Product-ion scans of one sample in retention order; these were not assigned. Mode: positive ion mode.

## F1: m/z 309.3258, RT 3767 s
[309.1700] 5 / [309.2036] 5 / [309.2198] 6 / [309.2361] 7 / [309.2527] 7 /
[309.2693] 6 / [309.3263] 1000

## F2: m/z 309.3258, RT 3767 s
[100.0191] 41 / [137.1628] 76 / [149.1598] 60 / [151.0866] 104 / [153.1711] 93 /
[185.1296] 73 / [247.1790] 180 / [251.1765] 77 / [268.3318] 67 / [278.2538] 42 /
[291.3225] 1000 / [292.2765] 69 / [293.9558] 106 / [309.3249] 227

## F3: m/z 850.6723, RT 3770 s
[184.0733] 139 / [850.6732] 1000

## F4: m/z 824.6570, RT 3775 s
[184.0093] 506 / [397.4637] 17 / [639.7952] 11 / [640.7869] 16 / [641.7524] 62 /
[682.5959] 12 / [683.7488] 910 / [764.7323] 333 / [765.7379] 1000 / [766.9568] 12 /
[806.8365] 17

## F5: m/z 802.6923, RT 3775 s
[124.9999] 39 / [184.0734] 1000 / [185.0768] 118 / [186.0776] 15

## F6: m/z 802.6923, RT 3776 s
[183.9805] 1000 / [184.9705] 117 / [661.6807] 28 / [759.6283] 58 / [783.7847] 53 /
[784.7740] 85

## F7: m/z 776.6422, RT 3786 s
[104.1069] 11 / [124.9997] 24 / [167.9798] 11 / [184.0733] 1000 / [185.0768] 198 /
[186.0777] 60 / [652.5995] 55 / [776.6367] 202

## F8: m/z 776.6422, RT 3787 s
[183.9885] 1000 / [185.0169] 204 / [185.9955] 54 / [392.3521] 37 / [511.6196] 14 /
[591.6440] 24 / [635.6884] 13 / [652.7057] 117 / [733.6193] 31 / [758.7418] 19

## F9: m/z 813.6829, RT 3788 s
[184.0055] 1000 / [207.9384] 44 / [628.6580] 177 / [629.7239] 51 / [631.7081] 37 /
[632.7216] 107 / [650.7220] 58 / [672.8093] 34 / [689.7772] 61 / [714.6639] 44 /
[752.8589] 84 / [753.7095] 705 / [754.6872] 231 / [795.7186] 214

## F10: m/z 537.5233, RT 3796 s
[99.1040] 106 / [113.0068] 114 / [127.0191] 143 / [141.0273] 200 / [155.0534] 250 /
[169.0969] 190 / [183.0963] 104 / [225.1472] 438 / [239.1941] 187 / [257.2579] 97 /
[263.2276] 377 / [281.2312] 1000 / [297.2437] 471 / [519.5303] 159

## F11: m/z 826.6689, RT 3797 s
[183.9839] 1000 / [184.9947] 25 / [627.5866] 178 / [641.8040] 20 / [643.7057] 38 /
[645.7499] 28 / [646.7345] 43 / [664.7955] 31 / [685.6569] 711 / [725.5633] 43 /
[766.6950] 158 / [767.6633] 370 / [808.3808] 17 / [809.0386] 27

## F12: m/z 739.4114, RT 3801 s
[340.0135] 264 / [347.3643] 383 / [365.3643] 1000 / [592.7474] 187 / [593.6967] 58 /
[614.6636] 142 / [618.7653] 179 / [619.7740] 182 / [640.7592] 185 / [641.7054] 141 /
[679.6365] 62 / [720.6239] 58 / [721.6141] 82 / [722.4407] 279

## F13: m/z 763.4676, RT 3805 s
[184.0295] 823 / [185.0144] 108 / [283.1401] 73 / [322.0445] 226 / [389.4208] 416 /
[407.4379] 1000 / [506.1807] 75 / [507.2468] 77 / [620.7717] 70 / [621.7200] 325 /
[622.8116] 145 / [665.7063] 108 / [745.9215] 85 / [746.6265] 142

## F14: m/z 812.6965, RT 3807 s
[146.9817] 186 / [184.0732] 979 / [207.9981] 252 / [264.2685] 175 / [265.2715] 49 /
[284.2945] 56 / [384.3826] 67 / [605.5493] 76 / [628.6008] 137 / [629.6044] 101 /
[650.6445] 1000 / [752.5861] 75 / [753.5977] 49 / [812.6912] 106

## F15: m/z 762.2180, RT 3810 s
[147.0654] 40 / [149.0448] 107 / [151.0415] 40 / [184.0733] 1000 / [185.0769] 125 /
[221.0841] 49 / [281.0510] 72 / [282.0516] 54 / [283.0483] 103 / [299.0617] 49 /
[301.0589] 54 / [342.0176] 40 / [343.0158] 74 / [361.0258] 46

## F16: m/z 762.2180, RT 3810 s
[184.0063] 586 / [185.0161] 84 / [281.0650] 188 / [282.0500] 125 / [283.0270] 261 /
[284.0061] 72 / [431.1256] 131 / [432.1263] 99 / [505.1872] 215 / [506.1852] 159 /
[507.1526] 235 / [619.7468] 128 / [620.7013] 1000 / [621.6750] 151

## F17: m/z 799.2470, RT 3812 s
[183.9461] 696 / [591.7028] 58 / [593.7304] 34 / [615.6599] 29 / [657.7883] 126 /
[658.6754] 61 / [738.6797] 86 / [739.6272] 1000 / [740.6542] 169 / [741.5406] 29 /
[755.7058] 81 / [756.5596] 31 / [780.7807] 71 / [781.8724] 100

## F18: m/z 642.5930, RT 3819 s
[292.2227] 72 / [339.3492] 242 / [340.2953] 256 / [341.2672] 428 / [342.2798] 370 /
[343.2782] 329 / [355.3412] 52 / [369.2577] 130 / [383.2945] 101 / [537.5182] 130 /
[606.7603] 92 / [607.5975] 1000 / [624.6598] 976 / [625.6105] 936

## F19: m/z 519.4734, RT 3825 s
[123.0130] 85 / [151.0754] 90 / [195.1971] 67 / [267.3130] 81 / [293.3122] 108 /
[294.2975] 403 / [295.3261] 108 / [321.3853] 155 / [323.3677] 96 / [459.4789] 142 /
[461.5356] 303 / [483.5362] 158 / [501.5385] 1000 / [502.4333] 218

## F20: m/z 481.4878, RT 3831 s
[111.1174] 11 / [388.4538] 46 / [390.4741] 25 / [406.4642] 158 / [407.4791] 28 /
[408.4872] 27 / [426.4900] 1000 / [427.4217] 150

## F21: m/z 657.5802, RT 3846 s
[95.0852] 52 / [159.1168] 60 / [161.1323] 52 / [173.1325] 68 / [187.1481] 68 /
[201.1639] 196 / [215.1794] 171 / [229.1948] 62 / [295.2417] 192 / [313.2525] 1000 /
[331.2631] 100 / [387.2888] 287 / [389.3040] 69 / [657.5720] 630

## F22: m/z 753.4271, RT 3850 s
[167.0754] 11 / [249.2741] 15 / [263.2620] 15 / [277.2308] 11 / [291.2651] 12 /
[339.9908] 208 / [361.3738] 390 / [378.7570] 60 / [379.3955] 1000 / [396.4783] 14 /
[734.9198] 20 / [736.3027] 258

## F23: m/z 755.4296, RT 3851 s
[291.2708] 20 / [340.0511] 153 / [341.0573] 92 / [342.0722] 133 / [379.4105] 1000 /
[380.4103] 485 / [381.4405] 898 / [393.3318] 25 / [425.4596] 25 / [695.7188] 46 /
[696.6560] 35 / [736.5661] 31 / [737.8326] 171 / [738.4834] 370

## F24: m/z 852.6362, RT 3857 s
[95.0852] 12 / [109.1011] 10 / [119.0855] 11 / [124.9998] 32 / [146.9818] 11 /
[184.0733] 1000 / [185.0768] 20 / [203.1796] 20 / [330.2798] 11 / [425.3993] 105 /
[711.6285] 115 / [712.6315] 16 / [793.6035] 11

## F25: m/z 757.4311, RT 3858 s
[184.0232] 130 / [281.1142] 120 / [342.0800] 300 / [343.0975] 334 / [362.4438] 365 /
[363.3856] 285 / [603.8502] 127 / [697.5898] 1000 / [698.7706] 592 / [713.7426] 249 /
[739.0684] 685 / [739.8848] 473 / [740.6053] 886 / [747.7753] 122

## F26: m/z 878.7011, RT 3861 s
[124.9998] 26 / [184.0733] 1000 / [185.0769] 31 / [878.7054] 543

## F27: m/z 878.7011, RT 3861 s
[184.0087] 859 / [592.4868] 47 / [736.9084] 46 / [737.7853] 1000 / [818.7668] 38 /
[819.7628] 91

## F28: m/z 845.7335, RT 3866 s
[184.0184] 1000 / [185.0031] 206 / [186.0140] 79 / [506.4036] 12 / [659.7773] 11 /
[660.7316] 113 / [682.8320] 12 / [683.7487] 58 / [786.4518] 52 / [802.8026] 28 /
[826.8695] 21 / [827.8346] 113

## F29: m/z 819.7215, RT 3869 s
[183.9799] 1000 / [184.9764] 260 / [185.9607] 82 / [760.6752] 14 / [800.9958] 17 /
[801.8359] 111

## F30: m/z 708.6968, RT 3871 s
[160.0488] 70 / [163.8597] 67 / [184.0735] 1000 / [185.0769] 360 / [186.0781] 144 /
[455.2257] 127 / [456.2261] 89 / [495.2657] 226 / [551.3292] 365 / [581.3635] 109 /
[582.3706] 230 / [592.6447] 60 / [607.3889] 204 / [663.4421] 84

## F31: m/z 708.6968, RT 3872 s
[184.0072] 221 / [184.9517] 97 / [563.6186] 217 / [581.4084] 270 / [582.3474] 298 /
[583.4073] 112 / [585.6204] 203 / [607.4744] 107 / [650.8055] 354 / [653.5706] 234 /
[663.5411] 727 / [673.6546] 95 / [690.6682] 1000 / [691.6151] 827

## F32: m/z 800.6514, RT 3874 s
[183.9711] 1000 / [184.8161] 21 / [461.4343] 23 / [504.4344] 39 / [532.4992] 15 /
[536.4797] 15 / [560.6429] 16 / [616.7366] 18 / [659.6893] 146 / [739.8692] 78 /
[740.6945] 758 / [741.6940] 286 / [781.9150] 24 / [782.8357] 22

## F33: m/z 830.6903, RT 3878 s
[184.0113] 1000 / [185.0555] 187 / [186.0232] 76 / [645.8082] 14 / [647.7030] 15 /
[668.8816] 16 / [687.7758] 20 / [688.7643] 32 / [689.7387] 331 / [770.9311] 12 /
[771.6315] 28 / [787.6920] 38 / [811.9965] 15 / [812.8903] 46

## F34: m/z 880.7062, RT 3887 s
[183.9690] 1000 / [184.9315] 213 / [186.1011] 54 / [510.6866] 62 / [511.7507] 39 /
[640.5807] 34 / [738.7893] 47 / [739.7115] 533 / [798.7906] 152 / [820.6147] 108 /
[821.6818] 155 / [822.7354] 37 / [861.8669] 42 / [862.7976] 81

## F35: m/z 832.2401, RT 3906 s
[149.0448] 282 / [184.0733] 283 / [221.0844] 480 / [225.0429] 151 / [239.0950] 134 /
[266.9989] 108 / [281.0512] 466 / [285.0096] 190 / [299.0617] 306 / [341.0177] 256 /
[355.0700] 1000 / [359.0286] 172 / [400.9845] 125 / [415.0368] 242

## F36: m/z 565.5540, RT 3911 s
[113.0189] 167 / [127.1518] 171 / [141.1420] 201 / [155.2025] 220 / [169.0880] 266 /
[183.1420] 296 / [197.1861] 170 / [239.1892] 206 / [253.2320] 435 / [281.3008] 186 /
[291.3203] 475 / [297.3229] 484 / [309.3474] 1000 / [547.6398] 139

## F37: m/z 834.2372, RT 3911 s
[147.0655] 208 / [149.0448] 494 / [164.0081] 215 / [184.0733] 386 / [221.0842] 734 /
[225.0428] 246 / [281.0510] 686 / [283.0484] 252 / [285.0096] 294 / [299.0616] 396 /
[341.0172] 316 / [355.0698] 1000 / [356.0700] 471 / [357.0677] 663

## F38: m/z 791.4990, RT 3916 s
[183.9754] 427 / [321.9811] 164 / [417.4261] 492 / [435.4523] 892 / [605.6405] 188 /
[606.6005] 1000 / [645.6559] 167 / [649.6697] 268 / [650.7231] 136 / [667.5988] 226 /
[693.6884] 99 / [772.7560] 83 / [773.7940] 97 / [774.5081] 109

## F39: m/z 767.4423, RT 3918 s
[375.4348] 379 / [393.3917] 1000 / [620.7003] 569 / [621.7584] 205 / [626.6660] 333 /
[642.6890] 593 / [643.7346] 260 / [646.7435] 202 / [647.7141] 244 / [668.7115] 283 /
[669.6926] 260 / [707.5565] 633 / [708.6177] 355 / [749.8781] 261

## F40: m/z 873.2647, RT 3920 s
[183.9969] 486 / [185.0141] 199 / [186.0399] 95 / [274.8974] 109 / [599.5677] 668 /
[617.5706] 98 / [687.7151] 221 / [688.7468] 222 / [813.5087] 1000 / [814.6169] 494 /
[829.7012] 95 / [830.7689] 81 / [854.7949] 203 / [855.8376] 394

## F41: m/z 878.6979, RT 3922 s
[183.9330] 1000 / [566.5700] 11 / [592.6436] 40 / [694.8486] 15 / [695.6410] 25 /
[737.0613] 19 / [737.7261] 214 / [817.7137] 30 / [818.6885] 301 / [819.6630] 175 /
[834.7634] 17 / [835.8650] 14 / [859.9354] 15 / [860.7914] 20

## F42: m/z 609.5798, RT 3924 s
[268.2830] 506 / [269.2739] 152 / [286.2983] 117 / [287.2711] 32 / [339.2865] 10 /
[340.3747] 85 / [341.3728] 37 / [573.6760] 10 / [590.7427] 1000 / [591.6696] 896 /
[592.7076] 13

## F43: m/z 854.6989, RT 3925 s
[183.9986] 1000 / [184.8965] 35 / [592.5083] 17 / [671.8123] 13 / [673.7913] 41 /
[674.8272] 23 / [691.8483] 16 / [712.8671] 23 / [713.7552] 557 / [793.7100] 15 /
[794.7126] 136 / [795.7283] 81 / [835.9150] 21 / [836.9089] 21

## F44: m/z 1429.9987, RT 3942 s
[575.7671] 387 / [576.5737] 506 / [577.6309] 730 / [601.7057] 256 / [820.8740] 286 /
[824.6755] 242 / [851.7891] 1000 / [853.6288] 304 / [915.0781] 288 / [1050.2484] 231 /
[1174.8904] 235 / [1318.2430] 267 / [1352.8853] 228 / [1413.4240] 362

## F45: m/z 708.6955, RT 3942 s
[184.0732] 1000 / [185.0768] 199 / [186.0775] 87 / [352.3915] 72 / [413.2072] 43 /
[482.4578] 197 / [495.2614] 156 / [514.6007] 40 / [551.3265] 192 / [569.2838] 43 /
[607.3870] 89 / [690.6796] 58 / [693.3521] 125

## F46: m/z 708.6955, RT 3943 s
[184.0053] 148 / [185.1071] 134 / [482.5284] 93 / [563.6232] 257 / [585.6819] 120 /
[632.7462] 121 / [648.5305] 123 / [650.7579] 181 / [653.6392] 292 / [663.5621] 472 /
[673.7868] 93 / [690.0256] 99 / [690.7496] 1000 / [691.7938] 726

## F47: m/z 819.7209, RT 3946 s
[183.9642] 1000 / [184.9544] 281 / [185.9306] 101 / [379.4508] 18 / [634.6467] 120 /
[673.7022] 11 / [678.7655] 18 / [695.7484] 13 / [759.8494] 14 / [760.7722] 26 /
[801.8138] 166

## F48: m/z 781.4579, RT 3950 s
[277.1594] 16 / [291.3427] 14 / [305.3643] 12 / [339.9689] 178 / [388.2526] 11 /
[389.4025] 445 / [407.3882] 1000 / [656.6948] 33 / [657.6965] 20 / [762.0467] 12 /
[763.4463] 42 / [764.4210] 135

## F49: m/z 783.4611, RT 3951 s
[146.9818] 1000 / [164.0085] 81 / [184.0731] 594 / [360.2629] 66 / [398.9632] 65 /
[520.5594] 74 / [577.5180] 352 / [578.5198] 163 / [599.5012] 833 / [600.5049] 428 /
[658.6353] 116 / [723.4933] 499 / [724.4982] 316 / [739.5723] 84

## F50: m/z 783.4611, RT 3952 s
[184.0403] 79 / [389.4682] 69 / [391.4813] 60 / [407.4128] 176 / [408.4233] 110 /
[409.4559] 129 / [599.5771] 195 / [600.6283] 104 / [658.7136] 89 / [723.5698] 1000 /
[724.6503] 423 / [739.6532] 53 / [765.7584] 65 / [766.5377] 60

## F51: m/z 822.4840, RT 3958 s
[183.9147] 1000 / [462.2870] 34 / [536.6553] 28 / [639.6817] 27 / [681.6617] 54 /
[698.5867] 31 / [699.7049] 22 / [724.3881] 21 / [763.5861] 921 / [765.7896] 36 /
[779.6797] 189 / [803.8246] 51 / [804.7513] 49 / [805.7523] 22

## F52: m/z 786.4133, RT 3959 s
[124.9998] 28 / [184.0733] 1000 / [240.8037] 11 / [294.3165] 14 / [311.2608] 16 /
[313.2737] 16 / [339.2896] 139 / [341.3734] 13 / [341.6754] 12 / [367.3204] 45 /
[392.2917] 32 / [395.3520] 257 / [423.3825] 18 / [786.4140] 252

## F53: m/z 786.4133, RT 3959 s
[183.9594] 523 / [313.3065] 37 / [339.2818] 92 / [364.3287] 44 / [390.2146] 39 /
[392.3083] 1000 / [395.4426] 319 / [420.3174] 198 / [448.3743] 604 / [474.4485] 79 /
[476.4951] 66 / [645.6956] 53 / [767.9749] 91 / [768.7732] 299

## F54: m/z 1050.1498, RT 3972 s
[268.3001] 35 / [269.3035] 24 / [296.3314] 32 / [297.3348] 24 / [506.5672] 13 /
[507.5693] 22 / [508.5739] 12 / [524.5766] 531 / [525.5798] 1000 / [526.5829] 507 /
[527.5865] 34

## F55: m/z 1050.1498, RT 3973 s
[524.7763] 694 / [525.6951] 1000 / [526.6454] 342

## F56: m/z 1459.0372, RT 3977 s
[589.6108] 238 / [839.6078] 136 / [853.5183] 288 / [857.6243] 325 / [859.7400] 80 /
[867.6079] 484 / [871.5759] 924 / [876.6367] 95 / [883.3405] 84 / [885.6351] 1000 /
[897.6334] 143 / [899.6959] 113 / [1302.8971] 111 / [1442.3687] 138

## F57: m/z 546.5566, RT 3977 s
[100.1116] 8 / [237.2061] 7 / [292.2613] 7 / [293.2689] 225 / [294.2764] 37 /
[320.2905] 6 / [321.2999] 225 / [322.3086] 28 / [377.3629] 6 / [531.5353] 34 /
[546.5576] 1000

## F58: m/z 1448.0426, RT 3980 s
[95.0848] 85 / [198.9739] 109 / [256.9575] 90 / [274.9691] 1000 / [278.9406] 644 /
[296.9503] 258 / [549.4900] 111 / [573.4845] 205 / [575.5013] 386 / [599.5087] 124 /
[601.5212] 269 / [603.5348] 145 / [845.4296] 88 / [871.4315] 117

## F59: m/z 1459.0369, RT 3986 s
[575.5881] 590 / [602.4777] 465 / [705.5547] 390 / [857.6316] 1000 / [858.6703] 550 /
[875.5804] 615 / [876.4803] 435 / [880.7400] 561 / [883.6681] 675 / [884.4657] 423 /
[885.5656] 408 / [1355.0529] 437 / [1398.2294] 622 / [1441.4639] 555

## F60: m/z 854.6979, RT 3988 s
[183.9590] 1000 / [184.8802] 22 / [592.5908] 17 / [670.6902] 16 / [671.6859] 22 /
[712.7072] 72 / [713.7194] 90 / [794.6634] 271 / [795.6855] 244 / [810.6984] 103 /
[811.6822] 70 / [836.0000] 22 / [836.8832] 39 / [837.8760] 24

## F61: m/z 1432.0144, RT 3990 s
[604.1333] 414 / [604.7736] 757 / [762.9147] 423 / [768.9090] 414 / [797.8641] 611 /
[849.6405] 679 / [851.6140] 454 / [881.6471] 854 / [1015.7804] 587 / [1342.1993] 501 /
[1352.2266] 532 / [1374.1864] 736 / [1414.5168] 1000 / [1430.4702] 516

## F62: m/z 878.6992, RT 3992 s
[183.9611] 1000 / [274.9782] 38 / [465.4560] 53 / [479.4417] 40 / [577.6247] 59 /
[603.6473] 37 / [604.5773] 425 / [695.7737] 38 / [737.6885] 77 / [817.6920] 37 /
[818.6767] 413 / [819.6828] 293 / [835.6447] 71 / [860.8951] 52

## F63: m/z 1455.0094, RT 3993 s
[576.6459] 363 / [577.5825] 305 / [603.7219] 330 / [604.7068] 430 / [605.6462] 458 /
[606.6936] 401 / [850.6616] 424 / [851.6283] 868 / [852.6792] 1000 / [853.7761] 453 /
[878.7379] 531 / [879.6151] 592 / [880.6636] 717 / [881.6113] 364

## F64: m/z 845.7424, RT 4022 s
[183.9745] 1000 / [184.9409] 46 / [185.9325] 15 / [367.2758] 14 / [660.7211] 18 /
[703.8490] 11 / [704.7282] 171 / [785.6698] 22 / [786.6901] 32 / [826.9535] 18 /
[827.8729] 146

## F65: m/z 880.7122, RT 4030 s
[183.9984] 1000 / [283.2618] 94 / [284.3540] 70 / [581.6287] 61 / [604.7436] 62 /
[605.8129] 77 / [697.8522] 64 / [739.8705] 169 / [798.8684] 45 / [819.7416] 95 /
[820.7988] 703 / [821.7752] 822 / [862.1212] 56 / [862.9338] 93

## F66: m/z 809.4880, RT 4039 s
[263.2942] 13 / [291.3282] 11 / [333.4067] 18 / [340.0425] 182 / [417.4899] 544 /
[435.4989] 1000 / [436.0995] 22 / [684.7794] 22 / [685.8565] 19 / [791.6152] 40 /
[792.4888] 94

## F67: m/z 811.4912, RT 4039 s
[340.0544] 242 / [341.1360] 51 / [342.1078] 166 / [418.5105] 466 / [435.4919] 1000 /
[436.5160] 912 / [437.5294] 996 / [627.8402] 81 / [751.6935] 343 / [752.6772] 255 /
[767.7609] 81 / [792.7383] 86 / [793.7722] 160 / [794.6188] 267

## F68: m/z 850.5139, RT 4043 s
[95.0851] 22 / [97.1007] 35 / [109.1008] 18 / [125.0001] 33 / [146.9816] 445 /
[184.0731] 1000 / [185.0769] 46 / [186.0762] 21 / [274.9690] 36 / [363.3610] 20 /
[576.5013] 18 / [645.6169] 220 / [667.6000] 174 / [791.5920] 509

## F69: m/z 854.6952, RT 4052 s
[183.9994] 1000 / [504.4596] 43 / [670.8042] 19 / [671.8450] 19 / [691.7307] 47 /
[713.6972] 54 / [793.7764] 46 / [794.7570] 598 / [795.7173] 723 / [796.8239] 40 /
[811.8066] 44 / [835.9698] 38 / [836.9502] 51 / [837.8718] 24

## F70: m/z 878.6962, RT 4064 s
[97.1009] 21 / [111.1168] 13 / [124.9998] 16 / [146.9818] 173 / [184.0733] 947 /
[274.9693] 15 / [283.2628] 20 / [391.3924] 13 / [604.5385] 16 / [673.6484] 278 /
[695.6301] 194 / [818.6036] 20 / [819.6229] 1000 / [878.6971] 342

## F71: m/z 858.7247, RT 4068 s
[183.9564] 763 / [184.9279] 178 / [185.9233] 57 / [575.4890] 17 / [594.5682] 12 /
[627.5153] 19 / [628.5283] 16 / [673.6616] 14 / [717.6912] 1000 / [718.2926] 19 /
[799.6098] 24 / [815.6654] 16 / [839.9482] 13 / [840.8313] 63

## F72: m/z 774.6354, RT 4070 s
[183.9870] 1000 / [185.0059] 22 / [385.3311] 18 / [390.3665] 56 / [538.7886] 54 /
[589.6606] 16 / [633.6572] 86 / [714.7686] 13 / [716.6597] 12 / [731.5751] 74 /
[732.7335] 13 / [755.9525] 41 / [756.7981] 99 / [757.7913] 25

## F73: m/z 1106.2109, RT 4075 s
[296.3317] 80 / [297.3352] 50 / [534.5993] 17 / [535.6018] 26 / [536.6054] 11 /
[552.6092] 647 / [553.6119] 1000 / [554.6149] 394 / [555.6166] 48

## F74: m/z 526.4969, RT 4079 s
[508.6646] 1000 / [509.5938] 436

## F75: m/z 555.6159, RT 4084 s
[269.3037] 32 / [283.3192] 39 / [284.3226] 23 / [296.3318] 421 / [297.3350] 1000 /
[298.3381] 639 / [299.3412] 55 / [300.3262] 48 / [301.3294] 113 / [302.3328] 74 /
[325.3660] 27 / [536.6051] 538 / [537.6084] 100 / [555.6175] 866

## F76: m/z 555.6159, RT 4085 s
[534.8458] 25 / [536.7946] 1000 / [537.7805] 31

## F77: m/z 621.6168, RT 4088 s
[141.0252] 355 / [155.0945] 391 / [169.0369] 349 / [183.1637] 407 / [197.0959] 480 /
[211.1448] 390 / [225.2413] 440 / [239.1581] 548 / [297.2350] 652 / [309.2688] 586 /
[347.3530] 750 / [365.2980] 1000 / [603.5856] 512 / [621.6191] 432

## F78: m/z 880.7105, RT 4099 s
[183.9526] 363 / [579.5183] 18 / [605.6024] 41 / [674.7408] 27 / [675.6744] 16 /
[696.5587] 41 / [697.7067] 32 / [739.7570] 30 / [819.8621] 93 / [820.7198] 1000 /
[821.6890] 564 / [837.6586] 46 / [862.8129] 25 / [863.8431] 24

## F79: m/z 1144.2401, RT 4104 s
[552.7501] 171 / [566.7236] 149 / [582.4777] 160 / [592.7237] 961 / [811.7833] 165 /
[838.8788] 209 / [873.7833] 155 / [878.6761] 205 / [1048.1600] 179 / [1056.1554] 301 /
[1083.9760] 422 / [1087.0875] 151 / [1126.1873] 1000 / [1127.0377] 183

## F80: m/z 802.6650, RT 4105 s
[183.9765] 1000 / [520.5981] 398 / [538.5580] 34 / [546.6506] 24 / [564.7068] 40 /
[566.7413] 14 / [661.7136] 132 / [743.6318] 24 / [758.6666] 14 / [759.6942] 23 /
[766.9528] 19 / [783.9205] 54 / [784.8463] 89 / [785.7510] 22

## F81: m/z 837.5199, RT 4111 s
[120.9661] 31 / [138.1213] 37 / [146.9815] 142 / [179.8971] 33 / [421.4587] 34 /
[464.5370] 36 / [547.8215] 37 / [583.4077] 33 / [632.5853] 36 / [634.9774] 44 /
[654.6151] 1000 / [697.6887] 43 / [778.6060] 367

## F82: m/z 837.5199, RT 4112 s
[291.3104] 12 / [319.3121] 12 / [333.3307] 16 / [340.0275] 158 / [347.3798] 20 /
[349.4007] 12 / [361.4412] 15 / [445.4955] 663 / [462.1105] 19 / [463.4998] 1000 /
[777.6294] 20 / [778.7173] 156 / [819.8190] 40 / [820.5656] 70

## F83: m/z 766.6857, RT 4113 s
[467.5502] 361 / [493.5676] 298 / [495.5528] 538 / [507.5766] 21 / [509.5532] 17 /
[521.5731] 1000 / [522.1827] 29 / [523.5635] 72 / [549.5680] 541 / [550.2809] 13 /
[577.6313] 114 / [625.6876] 11 / [707.6221] 11 / [749.7618] 107

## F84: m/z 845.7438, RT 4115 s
[183.9689] 1000 / [185.0144] 37 / [497.4615] 18 / [589.7280] 16 / [600.6874] 23 /
[660.7070] 89 / [699.8776] 26 / [704.8143] 59 / [721.6821] 41 / [785.7769] 35 /
[786.7748] 30 / [827.1099] 32 / [827.9332] 163 / [828.9076] 107

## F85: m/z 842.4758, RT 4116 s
[95.0853] 55 / [109.1011] 49 / [121.1010] 30 / [131.0857] 31 / [184.0734] 1000 /
[201.1639] 28 / [313.2523] 30 / [451.4149] 92 / [495.4410] 142 / [521.4575] 53 /
[569.4562] 47 / [597.4876] 77 / [625.5210] 51 / [842.4763] 129

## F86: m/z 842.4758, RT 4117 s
[184.0169] 221 / [313.2496] 125 / [392.3017] 244 / [420.4194] 96 / [451.5536] 128 /
[495.5331] 591 / [521.5507] 462 / [569.5419] 270 / [597.5627] 460 / [625.6147] 284 /
[782.7726] 128 / [823.9060] 91 / [825.1086] 221 / [825.8123] 1000

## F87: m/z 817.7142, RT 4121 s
[183.9865] 1000 / [184.9202] 61 / [392.3643] 60 / [393.4055] 57 / [495.5546] 120 /
[496.5432] 197 / [544.5175] 45 / [549.5789] 44 / [550.5855] 97 / [676.8041] 69 /
[693.7841] 39 / [758.6975] 42 / [799.9009] 183 / [800.8028] 151

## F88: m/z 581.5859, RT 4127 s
[268.2999] 490 / [272.2951] 115 / [295.3184] 150 / [296.3311] 927 / [297.3351] 213 /
[300.3260] 406 / [301.3278] 110 / [324.3622] 1000 / [325.3660] 340 / [328.3571] 116 /
[352.3935] 432 / [353.3994] 110 / [562.6254] 895 / [563.6312] 360

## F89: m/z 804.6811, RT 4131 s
[183.9866] 1000 / [185.0150] 26 / [507.5387] 48 / [533.5267] 70 / [547.6224] 43 /
[549.5783] 40 / [561.4605] 16 / [577.6854] 26 / [605.6311] 94 / [663.6199] 30 /
[745.5972] 25 / [785.8557] 24 / [786.8383] 77 / [787.8437] 29

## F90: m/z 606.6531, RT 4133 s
[228.1891] 47 / [256.2968] 25 / [266.2875] 20 / [267.2665] 20 / [284.3041] 800 /
[298.3398] 29 / [300.3627] 69 / [312.3607] 41 / [326.3421] 38 / [340.4163] 1000 /
[356.4318] 134 / [396.4621] 90 / [588.6940] 97 / [589.7368] 40

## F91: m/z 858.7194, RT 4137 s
[184.0060] 1000 / [185.0101] 240 / [186.0641] 82 / [594.6245] 41 / [673.8276] 26 /
[717.7454] 520 / [771.4514] 26 / [773.8431] 30 / [798.6301] 52 / [799.8171] 25 /
[814.8707] 29 / [839.9749] 45 / [840.9062] 129 / [841.9315] 79

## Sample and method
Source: Homo sapiens
Acquired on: LTQ Orbitrap Velos
Method: lipidomics, positive mode
Material: Calu-3 2B4 cells
Treatment: mock infection
Time: 24 hours
Study: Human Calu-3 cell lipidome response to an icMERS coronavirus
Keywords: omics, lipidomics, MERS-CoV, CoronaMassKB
